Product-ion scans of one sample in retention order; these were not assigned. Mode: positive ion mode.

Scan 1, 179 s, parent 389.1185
vs > 70 %: 389.1183. m 10–30 %: 149.0182 192.0407. w ≤ 10 %: 88.1026 123.0437 129.0489 153.0705 163.0348 167.0334 168.0732 183.0654 193.0826 250.0946 279.0850 304.0846 305.1573 307.1394 317.0635 325.1054 329.1564 369.1541 371.1520.

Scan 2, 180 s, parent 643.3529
vs > 70 %: 643.3513. m 10–30 %: 267.1552. w ≤ 10 %: 167.0698 179.0342 181.0464 189.0896 209.0775 263.0905 283.1580 364.9754 372.1165 379.1554 384.2160 402.0950 429.2527 443.1771 445.7128 451.1794 470.1162 488.1827 579.1853 641.2247.

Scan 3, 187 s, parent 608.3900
vs > 70 %: 591.3546 608.3920. s 30–70 %: 133.0863. m 10–30 %: 151.0402 158.0771 160.9818 249.1189 264.0909 268.1602 321.1278 323.1436 325.0604 339.1768 351.2156 361.1329 362.1685 364.2104 365.1599 438.0995 443.0906 563.1578 581.1510.

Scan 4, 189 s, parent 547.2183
vs > 70 %: 547.2158. m 10–30 %: 184.9518 201.0398 209.1524 267.1527 301.0876 317.1808 349.1597 466.2221 544.2153. w ≤ 10 %: 207.1036 209.0879 258.1065 269.1736 291.1155 302.1244 305.1320 343.0742 363.1013 419.1606 463.2625 497.1709.

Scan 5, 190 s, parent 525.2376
vs > 70 %: 327.1610. s 30–70 %: 163.0811 181.0509 295.1277 343.0997. m 10–30 %: 93.0298 143.0568 145.0679 149.0602 194.0713 195.1020 226.0657 284.1078 286.1422 297.1023 313.1340 328.1680 329.1364 359.1837 417.1666 427.1894 463.2626.

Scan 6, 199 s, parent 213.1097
vs > 70 %: 213.1101. m 10–30 %: 161.9983 195.1138. w ≤ 10 %: 83.5035.

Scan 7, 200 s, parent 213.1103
vs > 70 %: 213.1090. m 10–30 %: 84.9685 125.9842 143.9949.

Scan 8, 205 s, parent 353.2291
vs > 70 %: 353.2281. m 10–30 %: 293.1217 335.2111 351.2175. w ≤ 10 %: 166.0881 174.1302 203.0719 237.1199 240.1674 249.1404 251.9913 269.1869 277.0739 289.0672 295.1548 311.3318 319.2219 333.1939 336.2204 337.1700 337.7281 351.1701.

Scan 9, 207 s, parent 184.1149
vs > 70 %: 184.1133. s 30–70 %: 161.0999. m 10–30 %: 99.0438 123.0751 124.0823 153.0578 155.0718 156.1364 163.1114 170.0620 179.1060. w ≤ 10 %: 123.0392 131.9711 137.0246 144.0914 154.0608 162.0995.

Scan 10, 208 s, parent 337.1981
vs > 70 %: 337.1972. m 10–30 %: 163.1166 335.1458. w ≤ 10 %: 111.0775 121.1345 176.0509 177.0909 201.0304 261.0922 297.1633 300.1821 323.1969 335.1822.

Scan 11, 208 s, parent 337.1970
vs > 70 %: 337.1985. m 10–30 %: 185.1043 291.1424 301.1716. w ≤ 10 %: 252.0417 263.9929 275.1554 281.0514 289.0788 299.0138 319.1886 335.1050 335.1210 335.1826.

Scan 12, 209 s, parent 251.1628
vs > 70 %: 118.9918 133.1016 203.0685 211.0882 233.0671. s 30–70 %: 182.1082 246.9418.

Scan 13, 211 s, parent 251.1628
vs > 70 %: 251.1615. m 10–30 %: 168.0147 175.0815 215.1472. w ≤ 10 %: 101.0684 164.0491 193.1222 207.1407.

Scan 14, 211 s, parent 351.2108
vs > 70 %: 351.2136. m 10–30 %: 349.2017. w ≤ 10 %: 191.0965 197.1257 234.0887 235.1024 251.1214 258.1058 261.0994 269.0804 272.0484 277.0941 291.0372 293.1293 295.1556 301.0849 313.1086 317.1665 323.0333 333.2029 334.1631 349.1717.

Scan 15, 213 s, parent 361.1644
vs > 70 %: 167.0669. s 30–70 %: 93.0772 125.0947 181.0903 189.0907. m 10–30 %: 143.0807 151.0685 162.0661 164.0710 165.0692 168.0668 173.1281 209.0867 236.0543 253.1772 254.0956 260.1166 276.1339 277.0906 299.1224 303.1679 315.1303.

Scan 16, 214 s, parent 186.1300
vs > 70 %: 163.1172 186.1295. m 10–30 %: 127.0937 145.1026 163.0892 163.9547 169.1106 181.1297 181.9553. w ≤ 10 %: 90.9376.

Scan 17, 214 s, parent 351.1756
vs > 70 %: 235.0941. s 30–70 %: 349.1965. m 10–30 %: 155.0622 167.0814 173.0978 191.0687 191.1418 195.0850 197.1272 236.0916 267.1588 277.1403 293.1422 294.1285 333.2097 334.1996. w ≤ 10 %: 207.0123 261.1125 277.1040 291.1321 333.1576 349.2278.

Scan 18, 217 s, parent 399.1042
vs > 70 %: 399.1042. m 10–30 %: 80.9503 99.0417 266.0476 380.2247 397.2119. w ≤ 10 %: 123.0471 164.0820 187.1125 189.0162 191.0766 197.0841 217.1155 291.1663 299.1577 303.1929 313.0829 345.1301 357.0831 361.1615 363.1711 382.2422.

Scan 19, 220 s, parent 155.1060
vs > 70 %: 95.0857 155.1089. m 10–30 %: 109.0602 109.1017 113.0593 137.0951. w ≤ 10 %: 119.0849 138.1001.

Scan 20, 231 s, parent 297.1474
vs > 70 %: 107.0504 278.1311. s 30–70 %: 133.0641 177.0892 212.0798 247.0840 297.1454. m 10–30 %: 125.0916 144.1171 191.1033 201.0375 211.0698 222.0729 237.0851 238.8994 241.0784 248.0788 254.0835 256.0130 257.2421 277.1235 277.2167.

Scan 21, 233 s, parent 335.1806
vs > 70 %: 335.1812. w ≤ 10 %: 85.0244 114.0603 116.0680 121.0982 150.0633 195.0567 231.1071 237.1862 239.0678 285.0643 303.0883 333.1660 333.1909.

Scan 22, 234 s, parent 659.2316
vs > 70 %: 181.0495. m 10–30 %: 199.0593 343.1031 344.1059 415.1404. w ≤ 10 %: 149.0641 157.0667 182.0509 183.0579 209.0815 233.0831 235.1018 279.0827 283.0823 321.1445 322.1444 383.1030 385.1327 402.1239 433.1448 641.2246 659.2329.

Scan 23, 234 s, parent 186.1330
vs > 70 %: 163.1174 186.1305. s 30–70 %: 164.1197. m 10–30 %: 107.0584 121.0676 127.0953 129.0915 141.0896 180.0286 181.1224. w ≤ 10 %: 145.0980 169.0826.

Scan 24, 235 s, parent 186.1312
vs > 70 %: 163.1152 186.1296. m 10–30 %: 127.0923 145.1041 164.1159 181.1218. w ≤ 10 %: 77.0089 93.0331 107.0536 133.9515 135.0769 138.0441 143.0814 181.8135.

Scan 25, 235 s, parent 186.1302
vs > 70 %: 163.1132. s 30–70 %: 181.1250 186.1317. m 10–30 %: 164.1191. w ≤ 10 %: 75.0261 99.0620 118.9707 132.1110 145.1015 163.0077 167.0714.

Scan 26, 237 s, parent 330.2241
vs > 70 %: 295.1895. s 30–70 %: 299.0932. m 10–30 %: 166.0959 177.1259 181.1232 191.1080 194.0770 209.1303 211.1648 233.1560 238.0641 249.1403 267.0640 295.2264 303.1192 313.2196. w ≤ 10 %: 207.1401 213.0622 247.0792 277.1817 311.1432 314.2033.

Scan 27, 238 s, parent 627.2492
vs > 70 %: 209.0797. m 10–30 %: 191.0702 210.0840 417.1551. w ≤ 10 %: 93.0314 163.0463 167.0630 177.0557 179.0644 181.0595 181.0815 235.0879 263.0835 311.0973 385.1239 404.1573 418.1562 485.2552 529.2048 624.0372 624.2896 625.3531.

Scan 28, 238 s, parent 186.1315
vs > 70 %: 163.1145. s 30–70 %: 186.1288. m 10–30 %: 79.0220 99.0582 146.1104 181.1244. w ≤ 10 %: 107.0513 121.0722 140.9947 151.1086 158.0125 164.1155 181.2160 181.9519.

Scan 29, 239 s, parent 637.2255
vs > 70 %: 637.2241. m 10–30 %: 635.2201. w ≤ 10 %: 88.0405 157.0301 167.0712 183.0606 234.0853 296.0713 300.1389 323.0937 337.1067 352.2069 373.0672 415.2000 418.1703 426.1260 429.1096 440.1364 452.2334 468.9886 619.3517 635.3585.

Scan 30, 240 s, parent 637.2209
vs > 70 %: 637.2232. m 10–30 %: 137.0567 167.0704 177.0226 177.0555 187.1160 203.0633 208.0775 217.0860 223.0182 251.1417 289.0881 353.0994 369.1169 409.1522 418.1662 425.1286 440.1263 441.1499 617.3766 619.3956 635.3721.

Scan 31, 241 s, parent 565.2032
vs > 70 %: 355.1159 385.1303. s 30–70 %: 133.0845 153.0526 323.0915. m 10–30 %: 89.0627 138.0636 168.0753 181.0517 193.0848 234.0834 247.0872 251.1550 265.1458 277.0912 279.0711 295.0982 295.1806 301.0789 318.0811 349.1779 386.1350.

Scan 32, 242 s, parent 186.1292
vs > 70 %: 163.1127. s 30–70 %: 186.1282. m 10–30 %: 75.0264 99.0634 127.0930 164.1216 181.1222. w ≤ 10 %: 97.0464 103.0562 145.1041 153.0135.

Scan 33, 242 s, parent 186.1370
vs > 70 %: 163.1135. s 30–70 %: 181.1261. m 10–30 %: 127.0922 145.1033 164.1185. w ≤ 10 %: 79.0177 95.0155 99.0617 117.0724 118.0298 121.0681 127.1100 137.0757 146.1130 146.9764 167.0997 181.9537 182.1294 183.1331.

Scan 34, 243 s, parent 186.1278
vs > 70 %: 163.1159 186.1307. m 10–30 %: 121.0662 145.1069 164.1165 181.1226. w ≤ 10 %: 75.0257 79.0245 89.0443 99.0651 103.0651 127.0927 128.9485 146.9596 164.1546 168.1418 169.1270 181.9472 182.1284.

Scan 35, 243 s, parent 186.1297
vs > 70 %: 163.1136. s 30–70 %: 181.1253 186.1293. m 10–30 %: 127.0912 164.1198. w ≤ 10 %: 79.0179 93.0383 95.0159 96.9612 107.1120 145.1084 167.1397 169.0797 181.9461.

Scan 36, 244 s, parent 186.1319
vs > 70 %: 163.1136 186.1299. s 30–70 %: 181.1230. m 10–30 %: 164.1158. w ≤ 10 %: 79.0204 90.0460 121.0694 123.0605 127.0917 128.0979 145.1037 157.0271 162.8240 181.0181 182.1317.

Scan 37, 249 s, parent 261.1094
vs > 70 %: 261.1068. m 10–30 %: 183.1430 231.0976. w ≤ 10 %: 176.1050 225.1408 233.0398.

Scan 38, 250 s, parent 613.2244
vs > 70 %: 181.0542 323.0895 353.1064 355.1198. s 30–70 %: 151.0455 153.0568 182.0543 191.0681 225.0798 278.1904 385.1278 417.1593. m 10–30 %: 165.0954 181.0832 192.0711 193.0509 195.0693 236.0671 261.0890 356.1191 387.1632 611.3477.

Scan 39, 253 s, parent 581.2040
vs > 70 %: 323.0898 355.1162 385.1324 579.3439. s 30–70 %: 153.0591 386.1247. m 10–30 %: 151.0396 154.0582 196.0664 249.0909 325.1041 337.1111 356.1199 367.1298 367.1514 377.2245 418.1687 434.2291 463.2604 479.2534 543.3568 578.3352.

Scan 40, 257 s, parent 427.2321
vs > 70 %: 411.1986. s 30–70 %: 130.0534 137.0894 149.0625 149.0966 161.1224 165.0913 221.0881 240.0869 270.0948 279.1006 279.2072 291.1961 327.0393 347.1701 369.1356 371.2331 391.2416 393.2159 400.0645 402.1109 416.1393.

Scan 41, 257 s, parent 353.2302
vs > 70 %: 353.2289. s 30–70 %: 351.2137. m 10–30 %: 184.0728 328.0925. w ≤ 10 %: 99.0822 113.0481 130.0701 149.1331 154.1212 187.1148 195.0997 220.1375 243.0739 249.1074 253.1059 313.8359 314.1249 333.2025 334.2118 339.1832 351.1412 351.1731.

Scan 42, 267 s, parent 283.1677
vs > 70 %: 107.0479. s 30–70 %: 189.1239. m 10–30 %: 147.0795 147.1141 195.0779 263.2313. w ≤ 10 %: 154.1583 187.1432 200.0884 245.1500 247.2422 250.1526 267.1221.

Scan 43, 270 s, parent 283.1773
vs > 70 %: 107.0495. s 30–70 %: 189.1286. w ≤ 10 %: 83.0476 89.0626 105.0454 108.0501 133.0599 147.0793 147.1096 148.0858 161.0947 169.1203 171.1000 175.1097 190.1272 209.1358 225.1243 239.1291 265.1743 267.1043 267.1877 281.1100.

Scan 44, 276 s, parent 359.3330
vs > 70 %: 240.2315. w ≤ 10 %: 95.0848 102.0920 109.1004 120.1015 155.1096 161.0969 165.0904 183.1689 227.0720 241.2351 242.2389.

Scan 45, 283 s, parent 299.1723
vs > 70 %: 107.0505. s 30–70 %: 240.2299. m 10–30 %: 108.0493 113.0990 119.0500 133.0705 135.0790 179.1061 187.1744 213.0200 226.0650 234.2319 241.2317 245.1547 257.2476. w ≤ 10 %: 261.1800 280.1805.

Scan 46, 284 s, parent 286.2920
vs > 70 %: 240.2318. m 10–30 %: 183.1724 241.2386 286.2921. w ≤ 10 %: 90.0691 95.0829 100.1166 127.0705 131.0811 217.0698 227.0443 240.1860 242.2346 263.0648 265.0821.

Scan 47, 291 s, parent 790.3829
vs > 70 %: 387.1794. s 30–70 %: 404.2061. m 10–30 %: 105.0708 267.1198 388.1828 405.2087 409.1618. w ≤ 10 %: 91.0565 106.0747 121.0625 185.0179 263.0982 268.1245 282.1100 283.1223 371.1495 389.1830 403.2367 406.2092 406.2689 536.9101 597.2372.

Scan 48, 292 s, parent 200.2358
vs > 70 %: 200.2439. m 10–30 %: 200.2016.

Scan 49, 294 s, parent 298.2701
vs > 70 %: 280.2632. s 30–70 %: 298.2736. m 10–30 %: 250.2542 263.1989 281.2626. w ≤ 10 %: 149.1355 197.1843 215.2218 219.2089 245.0263 251.1656 251.1969 251.2578 253.1084 262.2528 278.2571 278.9534 279.2010 279.2393 280.1723.

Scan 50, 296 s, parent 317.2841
vs > 70 %: 280.2632. m 10–30 %: 250.2515 281.2660 298.2715. w ≤ 10 %: 83.0536 94.0656 95.0846 97.0990 99.0838 109.0982 197.1905 248.2419 251.2542 260.2367 262.2526 268.1607 278.2552 279.2504 281.2188 282.2783 299.2713 317.2858.

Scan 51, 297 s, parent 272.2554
vs > 70 %: 254.2478 272.2570. m 10–30 %: 255.2472. w ≤ 10 %: 109.0989 111.0455 112.0849 151.1111 183.1715 188.0796 208.9791 219.0724 221.0201 224.2364 227.9468 236.2368 237.1806 237.2229 254.7417 256.2598 265.1509.

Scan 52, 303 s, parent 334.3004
vs > 70 %: 231.0961 316.2712 316.2894 323.1770. s 30–70 %: 155.1061 181.1015 223.0703 233.1544 263.2368 264.1584 279.2307 313.2016 318.2553. m 10–30 %: 267.0345 317.2076 318.2986 330.8978.

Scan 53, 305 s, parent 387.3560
vs > 70 %: 268.2635 387.3583. m 10–30 %: 119.0515 249.1067 267.1214 269.2682. w ≤ 10 %: 105.0751 113.0593 120.0548 120.0978 129.0560 137.0542 147.0690 161.0574 181.1233 182.0997 190.1185 191.1064 198.1218 218.0565 329.1701 337.2062.

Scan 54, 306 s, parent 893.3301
vs > 70 %: 177.0554. m 10–30 %: 178.0574 203.1044 355.1201. w ≤ 10 %: 145.0265 201.0543 225.0939 247.0534 248.0687 285.1100 299.1362 315.1250 333.6945 337.1026 337.1515 351.1524 353.0989 362.1448 363.1544 369.1740 493.2214 700.2869.

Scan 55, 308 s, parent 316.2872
vs > 70 %: 95.0851 125.0922 171.0998 222.1621 262.2402 298.2712. s 30–70 %: 105.0283 126.1017 160.9531 165.1213 250.9414 252.2701 263.0901 264.0799 277.2055 279.2356 298.1845 299.1938 299.2539. m 10–30 %: 157.0958.

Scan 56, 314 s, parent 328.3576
vs > 70 %: 328.3547. m 10–30 %: 95.0490 227.0654 283.1380. w ≤ 10 %: 151.1013 179.1049 192.1236 207.1223 209.1128 215.1285 217.1598 253.0394 275.2018 286.2693 295.1874 303.2859 309.1096.

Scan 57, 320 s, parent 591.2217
vs > 70 %: 247.0596. s 30–70 %: 137.0596 203.1060 327.1602. m 10–30 %: 151.0727 171.0788 175.0738 189.0879 205.0455 248.0629 265.0676 591.2173. w ≤ 10 %: 122.0358 138.0631 163.0716 177.0840 190.0939 221.1202 227.1255 295.1271 325.1459 328.1635.

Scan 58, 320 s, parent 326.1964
vs > 70 %: 268.2643. s 30–70 %: 97.0830 99.0505 183.1740 201.1865 285.2773 307.1904 324.1711. m 10–30 %: 95.0878 96.0967 137.0901 163.0770 175.1066 201.0504 209.1171 219.1946 241.1027 284.1269 289.1827 307.2305 309.2041 326.1928.

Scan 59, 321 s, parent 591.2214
vs > 70 %: 247.0588. s 30–70 %: 137.0596 189.0901 203.1078. m 10–30 %: 205.0496 248.0644 327.1587 591.2215. w ≤ 10 %: 138.0661 151.0770 174.0683 175.0735 177.0907 183.1082 204.1192 206.0563 221.1144 295.1308 325.1550 328.1583 386.2375 589.3987.

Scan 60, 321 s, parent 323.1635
vs > 70 %: 176.0837 177.0898. s 30–70 %: 161.0625 163.0714 167.0845 169.0607 175.0706 181.1551 205.1210 227.1276 243.0992 290.1259 304.2231 321.2000. m 10–30 %: 125.0923 183.1425 259.1659 262.0524 263.1028 283.2505 293.1156 299.0527.

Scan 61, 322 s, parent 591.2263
vs > 70 %: 137.0588 247.0580. s 30–70 %: 327.1592. m 10–30 %: 139.0723 161.0557 163.0802 175.0764 191.1074 204.1085 205.0478 265.0639 293.1320 556.3520 575.2983 591.2245. w ≤ 10 %: 151.0766 160.0538 169.0790 177.1061 203.1051 266.0701 588.4151.

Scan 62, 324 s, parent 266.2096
vs > 70 %: 155.0011 181.1238 247.1763. s 30–70 %: 207.0895 247.0847 249.1463 249.1737. m 10–30 %: 102.8709.

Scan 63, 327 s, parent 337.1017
vs > 70 %: 337.1005. m 10–30 %: 335.1804 335.2173. w ≤ 10 %: 149.1328 151.0883 163.0723 182.0908 191.1806 225.1819 235.0946 237.0473 245.0817 263.0779 266.0297 273.1439 285.2349 299.1680 300.2084 303.1062 319.2710 334.8013.

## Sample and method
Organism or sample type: Homo sapiens
MS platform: maXis
Preparation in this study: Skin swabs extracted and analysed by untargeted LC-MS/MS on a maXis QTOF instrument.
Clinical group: psoriasis
Material: skin swab
Study: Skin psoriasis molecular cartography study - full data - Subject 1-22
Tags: Skin, Psoriasis
Repository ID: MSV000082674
